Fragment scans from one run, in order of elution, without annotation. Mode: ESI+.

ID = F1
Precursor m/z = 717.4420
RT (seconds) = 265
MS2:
125.1353 69
131.0495 80
167.0767 138
170.1168 104
200.1048 74
218.1182 91
246.1116 54
270.2066 129
271.2104 45
273.0860 71
383.2900 263
448.1934 85
448.2419 999
449.2467 202
450.2529 56

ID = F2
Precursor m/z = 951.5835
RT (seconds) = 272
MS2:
286.2487 48
326.2656 67
465.3036 57
487.2195 62
487.2843 999
488.2881 259
489.2937 104

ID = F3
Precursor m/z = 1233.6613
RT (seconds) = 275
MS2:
239.2341 91
313.2746 101
314.2840 69
316.2358 62
331.2818 125
493.3371 49
597.2739 44
672.4146 49
673.4219 49
677.3710 999
677.6368 61
678.3760 455
679.2411 62
679.3696 94
1090.0354 66

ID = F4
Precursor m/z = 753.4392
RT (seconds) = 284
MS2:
197.1300 83
248.1282 56
286.1002 62
310.2031 119
311.2030 87
405.2706 193
535.2284 54
568.2961 95
569.3011 93
571.3156 107
571.3492 127
668.2596 72
668.3899 999
669.3895 344
670.3869 143
671.4019 62
750.4288 72
750.9619 70
753.4407 695

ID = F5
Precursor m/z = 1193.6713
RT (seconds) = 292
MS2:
111.0434 64
191.0037 80
239.2346 198
275.2555 50
301.0598 70
313.2717 208
314.2835 60
475.3248 70
503.2718 48
539.2853 999
540.2928 477
541.2861 154
637.3857 76
638.3777 82
677.3676 98
678.3643 56

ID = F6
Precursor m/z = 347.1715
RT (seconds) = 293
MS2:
130.9999 97
138.0245 55
147.0350 51
149.0121 79
156.0352 110
158.9950 113
167.0259 70
173.0097 49
177.0063 97
191.0247 83
193.0856 54
199.0280 76
209.0470 65
217.0382 76
227.0187 58
228.0519 55
233.0299 107
235.0474 55
275.1489 110
293.0532 64
311.0634 104
347.1725 999

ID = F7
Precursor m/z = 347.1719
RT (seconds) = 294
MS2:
97.0352 61
115.0248 73
131.0000 89
138.0229 69
147.0302 102
149.0115 131
152.0204 61
156.0361 239
158.9951 64
167.0219 212
177.0004 158
191.0208 145
203.0206 78
219.0183 85
237.0237 75
251.0402 70
257.0263 64
293.0501 137
311.0623 190
313.2036 94
331.2182 117
347.1710 999

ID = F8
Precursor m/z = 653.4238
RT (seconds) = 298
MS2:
109.1028 44
125.1337 101
163.0602 248
221.2260 75
239.2373 453
240.2372 78
257.2454 55
313.2381 133
313.2720 611
314.2760 203
324.1949 45
325.1091 55
329.1854 50
331.2269 61
331.2820 999
332.1803 54
332.2863 269
354.9784 51
401.2871 78
595.2429 50
599.7261 51

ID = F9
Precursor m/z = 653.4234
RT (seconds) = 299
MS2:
109.1001 98
123.1135 66
127.0367 114
145.0499 181
146.0528 50
163.0586 119
179.0814 59
239.2375 562
240.1983 55
240.2417 76
257.2474 95
275.2566 97
313.2726 812
314.2788 167
324.1884 64
325.1111 61
327.2588 59
331.2828 999
332.2879 206
378.9944 55
483.3517 53
611.2278 55

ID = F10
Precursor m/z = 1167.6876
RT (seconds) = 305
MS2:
313.2754 48
331.2806 130
649.2309 50
674.3811 73
675.3829 54
677.2247 46
677.3688 999
678.3016 109
678.3732 410
679.3824 73

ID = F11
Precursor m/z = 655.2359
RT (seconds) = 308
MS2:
159.1390 47
163.0596 114
239.2352 185
240.2418 49
257.2419 41
313.2718 275
314.2753 74
320.0934 45
331.2840 999
332.2894 99
333.2883 53
395.4879 46
489.2101 46
551.2313 59
553.1964 74
568.2289 68
569.2321 82
655.2351 157

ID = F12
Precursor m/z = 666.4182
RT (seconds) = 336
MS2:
194.0773 55
227.0890 84
308.1476 267
324.1431 84
325.1365 119
333.1982 95
345.2981 124
366.2609 62
380.1665 345
381.1696 135
463.3179 71
480.3283 300
481.3236 102
496.2926 77
576.3770 159
577.3804 60
594.3328 62
594.3958 416
595.4057 153
610.3700 82
663.3303 93
666.4160 999

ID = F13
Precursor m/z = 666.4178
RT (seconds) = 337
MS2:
135.1402 33
137.0919 33
194.0773 103
308.1472 145
309.1446 33
322.0807 36
324.1386 65
325.1383 49
360.2419 35
380.1693 165
381.1704 50
383.2685 47
462.3177 41
480.2624 55
480.3300 158
481.3329 61
576.3893 42
594.3953 290
595.3981 202
596.3983 94
648.3993 83
666.4171 999

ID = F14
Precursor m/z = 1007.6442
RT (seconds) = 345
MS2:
515.3184 999
516.3201 241
517.1999 48
517.3306 114

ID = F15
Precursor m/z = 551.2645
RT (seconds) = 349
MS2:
236.1487 100
420.2499 89
421.2024 87
421.2343 91
447.2303 100
449.1993 77
451.2502 122
452.2467 85
463.2155 162
472.6894 83
477.2292 77
493.2567 171
494.2606 77
520.2465 91
521.2539 258
522.2287 183
522.2681 77
523.2350 116
523.2788 91
524.2720 136
533.2507 102
551.2633 999

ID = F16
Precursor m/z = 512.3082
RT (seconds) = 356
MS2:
109.1008 81
156.0357 166
157.0257 74
158.9983 86
203.0199 102
233.0347 109
239.2336 129
240.2385 54
240.2909 64
257.2225 58
266.1418 102
275.1505 89
276.1520 127
311.0605 64
313.2703 679
314.2762 132
331.2832 999
332.2873 252
344.2584 89
476.2502 64
498.4812 68
512.3096 445

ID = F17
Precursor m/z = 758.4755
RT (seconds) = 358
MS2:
239.2334 98
266.1428 76
267.1442 55
275.1509 72
313.2626 68
347.1738 136
347.6670 72
384.1827 115
431.2822 348
431.7807 204
433.2806 123
508.8233 87
510.2888 102
512.2520 62
512.3106 999
512.8107 545
513.3135 297
513.8196 159
514.3115 93
516.3323 64
531.2856 100
758.4688 93

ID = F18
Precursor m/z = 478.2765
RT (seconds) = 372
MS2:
209.1292 65
289.1686 69
309.2119 55
346.2329 117
406.2633 109
418.2560 191
476.2942 65
478.2792 999

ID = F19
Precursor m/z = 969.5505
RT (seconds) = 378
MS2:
250.2013 57
322.2202 86
340.0844 58
381.2246 43
392.2629 41
436.2465 203
437.2517 55
452.2773 118
469.2785 64
478.2715 99
479.2794 55
494.2492 43
496.2003 53
496.2681 999
497.2728 445
498.2698 157
499.2626 44
500.2769 69
743.3134 61

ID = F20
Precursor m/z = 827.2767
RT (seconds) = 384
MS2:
288.1602 375
331.1663 269
331.1985 999
332.1992 481
359.1924 337
367.2085 300
444.2425 780
452.2113 643
470.2186 493
491.1655 312
552.2789 269
591.2523 281
646.3424 425
708.3476 368
713.3869 487
714.3805 343
731.3843 368
732.4106 287
735.2292 262
808.4880 500
809.4593 281
810.4919 350

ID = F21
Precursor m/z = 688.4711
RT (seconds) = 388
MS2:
103.0554 42
237.1032 44
277.1786 46
313.2887 44
326.2623 43
354.2051 999
355.2083 275
356.2108 170
361.1939 50
607.2791 44
628.4529 198
685.3835 68
688.4716 301

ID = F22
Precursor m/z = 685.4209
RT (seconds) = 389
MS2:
221.1976 43
354.2063 999
355.2109 234
356.2016 123
568.2488 48
596.2641 67
628.3963 51
628.4556 76
682.4202 53
683.4338 52

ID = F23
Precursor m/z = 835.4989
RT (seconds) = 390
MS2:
194.0772 43
276.2293 137
368.2209 144
428.2432 999
429.2463 239
430.2438 125
831.4715 138
832.4765 148
833.4816 57

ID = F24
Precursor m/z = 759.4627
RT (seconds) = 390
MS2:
142.9473 44
194.0798 121
208.0936 45
213.0599 87
250.1385 63
276.2281 67
276.2933 41
277.2387 60
278.1755 55
294.1986 44
320.2106 84
346.2416 99
348.2505 62
368.2193 219
369.2228 51
370.2445 47
427.2400 68
428.2408 999
429.2444 291
430.2479 140

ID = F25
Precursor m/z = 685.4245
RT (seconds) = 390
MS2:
105.0706 59
202.0306 59
244.7347 67
290.2408 62
298.2258 79
304.2621 49
354.2075 999
355.2068 290
356.2013 113
358.2375 51
363.1953 77
567.2560 67
582.2570 48
596.2476 79
618.3811 57
628.4415 74
629.4465 85
683.2620 72

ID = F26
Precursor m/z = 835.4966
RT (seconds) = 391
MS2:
105.0787 91
123.1158 126
135.0822 77
194.0783 129
213.0515 89
241.1062 91
276.2305 104
300.2373 84
353.1641 84
369.2258 95
370.2228 84
428.2440 999
429.2459 430
430.2403 86
444.2460 93
540.3036 80
557.3127 82
647.3591 91
659.4301 84
831.4688 432
832.4741 660
833.4854 481

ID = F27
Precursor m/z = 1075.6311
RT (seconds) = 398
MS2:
468.2930 79
469.2945 49
548.2233 53
548.3188 999
549.3229 427
550.2980 830
551.3014 220
552.3032 67

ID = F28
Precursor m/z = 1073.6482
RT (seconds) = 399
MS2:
260.1115 51
380.1663 59
468.2975 110
478.2720 41
508.3245 100
528.3181 129
548.2193 47
548.3182 999
549.3199 280
550.2972 902
551.3007 254

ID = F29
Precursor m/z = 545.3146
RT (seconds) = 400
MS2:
194.0803 116
209.1882 188
227.0875 97
260.1131 559
278.2455 102
306.2427 85
308.1470 368
324.1378 95
344.2193 126
358.1896 95
362.2279 141
380.1672 474
381.1660 95
396.2695 148
458.2935 100
468.2941 999
469.2979 323
476.2954 357
508.3289 195
528.3137 687
529.3152 419
530.3210 209

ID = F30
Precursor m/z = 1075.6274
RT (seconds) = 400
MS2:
468.2912 101
479.2790 40
528.3171 79
548.3173 316
549.3208 110
550.2974 999
551.3011 266
552.3019 85
572.2772 88

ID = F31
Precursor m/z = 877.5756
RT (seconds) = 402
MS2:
239.1348 63
352.1440 114
450.2818 999
451.2830 126
452.2864 82
875.5572 44

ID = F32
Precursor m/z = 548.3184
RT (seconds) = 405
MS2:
194.0755 211
211.2047 330
308.1435 229
324.1414 179
344.2126 225
346.2289 307
380.1667 188
418.2146 174
418.2578 788
422.2364 170
460.2161 179
463.2188 179
468.3049 229
476.2926 252
478.2800 234
490.2769 266
491.2784 238
499.2330 165
522.2297 197
523.2721 170
533.2448 174
548.3178 999

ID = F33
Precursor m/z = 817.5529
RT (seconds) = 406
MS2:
360.2493 211
361.2511 49
420.2708 999
421.2744 225
817.5486 74

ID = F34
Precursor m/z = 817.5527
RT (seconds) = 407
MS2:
360.2491 270
361.2537 43
420.2698 999
421.2754 278

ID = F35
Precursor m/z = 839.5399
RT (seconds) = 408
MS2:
222.1226 41
277.2348 45
360.2527 118
361.2496 61
382.2394 70
420.2693 999
421.2747 291
422.2898 61
422.3644 43
442.2574 158
443.2596 59
544.2502 42
835.4956 46

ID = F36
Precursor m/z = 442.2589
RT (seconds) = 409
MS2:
112.0762 40
126.0946 62
140.0691 62
194.0769 165
236.1218 42
316.2247 65
320.2391 68
382.2335 119
383.2667 63
388.1791 63
422.3687 68
442.2573 999

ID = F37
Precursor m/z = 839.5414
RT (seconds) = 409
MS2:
125.1304 59
352.3154 49
360.2473 423
361.2093 46
361.2540 87
382.2360 159
383.2417 61
420.2698 999
421.2756 235
422.2757 66
442.1971 46
442.2595 320
443.2609 82
444.2480 96
479.3928 59
651.3718 54
835.4899 128

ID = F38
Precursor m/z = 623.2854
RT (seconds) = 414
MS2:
222.9606 90
421.1748 72
460.2159 109
461.2313 77
473.1991 88
475.2103 79
505.2176 72
505.2806 93
515.2327 68
517.1989 100
517.2634 112
518.2396 77
533.2524 167
534.2543 133
561.2482 864
562.2487 400
563.2643 276
564.2680 156
573.2485 160
574.2581 75
605.2792 68
623.2856 999

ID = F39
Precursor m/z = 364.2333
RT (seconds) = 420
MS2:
106.0321 60
119.0010 69
129.0684 64
136.0238 64
137.0089 84
145.0672 62
154.0346 443
156.0309 95
211.2057 119
228.2350 44
284.2625 60
298.2137 40
316.2282 999
317.2325 239
319.2318 70
346.2236 87
347.2113 54
364.2319 216

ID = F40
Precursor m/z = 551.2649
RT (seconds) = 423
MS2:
421.2052 54
421.2376 41
435.2236 43
448.2306 45
449.2011 53
450.2400 67
451.2504 89
461.2192 39
463.2126 84
463.2727 46
464.2186 44
475.2510 49
477.2261 39
493.2466 54
506.2664 39
521.2561 117
522.2551 109
523.2691 99
524.2618 57
533.2571 71
534.2603 57
551.2651 999

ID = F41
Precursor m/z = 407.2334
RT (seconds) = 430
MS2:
136.0633 30
166.1558 37
210.2144 28
236.2344 33
252.2437 30
266.2430 42
284.2574 187
285.2567 91
286.2656 36
326.2684 144
327.2651 51
347.2101 87
348.2501 673
349.2555 124
407.2318 999

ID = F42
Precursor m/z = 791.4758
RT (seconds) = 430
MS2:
326.2683 150
347.2101 57
348.2501 478
349.2532 134
350.2547 62
407.2325 999
408.2369 309
409.2287 103
410.2320 55

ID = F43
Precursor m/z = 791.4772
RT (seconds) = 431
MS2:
97.0270 48
284.2605 65
326.2720 87
327.2727 56
347.2097 62
348.2497 557
349.2558 204
350.2570 77
407.2330 999
408.1607 42
408.2353 304
409.2275 124
410.2351 41
459.1729 42
489.7344 52
777.8299 49

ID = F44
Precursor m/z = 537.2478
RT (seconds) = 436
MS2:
103.0515 41
303.1837 34
401.7180 45
407.1850 42
408.1882 33
409.2380 96
421.1971 41
422.1943 34
435.2118 55
436.2209 79
437.2320 123
449.1967 102
463.4043 39
464.2206 36
470.2111 41
481.2592 152
494.2255 57
509.2549 305
510.2562 121
522.2186 33
535.3443 66
537.2493 999

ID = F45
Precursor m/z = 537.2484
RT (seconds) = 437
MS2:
168.0349 36
349.1813 46
379.1841 47
395.2184 39
407.1825 46
408.2190 45
410.2387 39
421.2046 61
435.1825 52
435.2105 107
436.2239 37
437.2290 183
438.2304 44
449.1935 80
450.2005 61
464.2191 49
480.2089 59
508.2122 59
509.1552 40
509.2553 311
510.2548 98
537.2477 999

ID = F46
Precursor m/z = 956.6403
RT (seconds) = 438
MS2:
410.2889 190
411.2908 48
432.2709 89
470.3085 199
471.3126 61
492.2920 999
493.2953 47

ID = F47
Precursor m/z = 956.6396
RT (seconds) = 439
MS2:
410.2888 225
411.2930 53
432.2704 109
470.3081 200
471.3116 57
492.2923 999
493.2945 56

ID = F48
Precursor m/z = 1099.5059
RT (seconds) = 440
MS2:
492.2919 185
493.3097 60
548.2494 48
549.2474 999
550.2513 359
550.5535 42
551.1746 61
551.2606 326
551.5084 69
552.2644 168
553.2672 108
595.1626 47
625.4085 71

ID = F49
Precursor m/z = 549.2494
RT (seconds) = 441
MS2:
419.1830 44
420.2262 69
421.2346 119
433.2029 122
434.2474 39
447.2146 73
449.1951 64
449.2312 85
460.2258 68
461.1933 115
461.2315 57
462.2032 56
463.2203 84
475.2104 37
476.2209 46
493.2561 217
494.2646 71
495.2685 50
521.2523 335
522.2558 169
533.2565 88
549.2479 999

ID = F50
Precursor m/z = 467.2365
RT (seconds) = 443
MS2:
117.0692 83
123.1163 44
136.0610 62
200.0871 55
202.1069 227
209.1877 195
278.2510 88
306.2447 47
324.3342 53
406.2822 49
407.2183 84
410.2904 999
411.2904 69
428.3002 56
467.2391 255

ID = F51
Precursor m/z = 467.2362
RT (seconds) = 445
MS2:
102.0392 71
200.0969 116
202.1065 302
209.1877 139
270.2290 45
278.2548 67
410.2892 999
411.2967 120
467.2380 135

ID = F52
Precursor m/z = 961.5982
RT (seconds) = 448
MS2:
137.0968 46
179.1882 59
266.1313 43
372.1868 47
410.2845 64
432.2685 96
433.2728 64
490.3148 285
491.3168 164
492.2941 999
493.2532 44
493.2953 244
493.3657 82
494.3032 60
497.2880 73
778.9363 48

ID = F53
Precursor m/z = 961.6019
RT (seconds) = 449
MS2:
266.1462 46
306.2025 57
386.2604 52
404.1697 43
410.2918 43
412.2945 51
432.2753 208
433.2834 60
434.2802 74
470.3030 47
471.3090 69
490.2582 137
490.3170 328
490.4765 73
491.3189 221
492.2906 999
492.3739 43
493.2954 338
494.2968 103
497.2856 74

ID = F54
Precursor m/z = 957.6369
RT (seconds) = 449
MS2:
176.0681 67
198.9699 61
266.1299 61
410.2836 100
432.2758 86
433.2698 119
443.2486 65
470.3073 84
483.3299 47
490.3109 569
491.3154 121
492.1967 47
492.2938 999
493.2949 220
494.2958 50
558.2971 67

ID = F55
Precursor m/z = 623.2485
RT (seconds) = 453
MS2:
446.2451 117
465.2433 93
477.2297 251
478.2341 106
479.2374 84
491.2089 453
492.2050 260
493.2589 136
501.2304 150
503.2163 93
504.2273 84
521.2147 88
535.2479 93
536.2405 639
537.2441 98
552.2716 294
553.2761 116
563.2308 150
564.2305 79
565.2789 175
621.2372 79
623.2489 999

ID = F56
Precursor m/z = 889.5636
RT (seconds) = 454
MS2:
194.0775 46
208.0964 41
213.0641 41
304.2598 114
376.2807 72
396.2545 152
397.2532 53
456.2734 999
457.2759 381
458.2739 108
885.5585 41
886.5591 41
887.5652 66
889.5763 47

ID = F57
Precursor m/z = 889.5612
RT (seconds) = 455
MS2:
181.0718 42
194.0804 75
304.2576 160
374.2639 55
396.2510 140
456.2737 999
457.2764 257
458.2794 63
889.5733 46

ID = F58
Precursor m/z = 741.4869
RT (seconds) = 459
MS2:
382.2386 999
383.2417 232
384.2352 126

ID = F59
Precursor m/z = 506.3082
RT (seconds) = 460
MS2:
160.0751 28
209.1953 37
214.1091 33
216.1225 42
236.0927 42
304.0110 39
346.2380 35
418.2564 63
419.2584 45
424.3096 52
426.1307 43
446.1835 47
446.2320 59
446.2875 699
447.2897 194
448.2920 39
475.2211 38
506.3071 999

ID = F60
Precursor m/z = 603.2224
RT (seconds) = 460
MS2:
445.2448 72
446.2483 75
471.2149 123
483.1798 124
484.1857 123
485.1887 70
488.2240 84
497.1873 72
498.2029 613
499.2086 418
500.2168 413
501.2258 236
522.2258 126
527.2050 400
528.2032 205
529.2258 203
531.1990 75
543.1955 87
545.2197 79
548.1864 80
575.2302 85
603.2249 999

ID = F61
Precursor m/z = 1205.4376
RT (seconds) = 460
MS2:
527.2128 51
529.2192 80
544.2082 55
603.1025 45
603.1572 78
603.2226 999
604.2239 402
605.2360 566
606.2386 254
607.2575 46
1201.8624 49

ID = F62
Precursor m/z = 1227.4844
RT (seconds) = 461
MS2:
538.2495 100
581.2780 52
589.4029 76
603.2263 102
604.2255 165
605.2350 273
606.2383 100
607.2552 152
609.2824 91
619.1978 65
619.2281 204
623.2389 113
625.2648 999
626.2020 95
626.2689 524
627.2613 156
628.2272 61
1217.1963 78

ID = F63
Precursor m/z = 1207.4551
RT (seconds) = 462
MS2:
334.1979 46
500.2192 51
501.2240 58
546.2184 50
587.2390 43
603.2222 731
604.2256 229
605.2384 999
606.2428 380
606.3350 42
607.0200 55
607.2491 179
608.2474 51
609.2695 92
1205.4967 45
1207.4668 73

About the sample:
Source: Alcyonacea (coral)
MS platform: maXis 4G
Preparation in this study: Extracts analysed on a maXis 4G Q-TOF mass spectrometer.
This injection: material: coral extract; method: maXis 4G, LC-MS/MS
Project: SIO coral
Keywords: coral
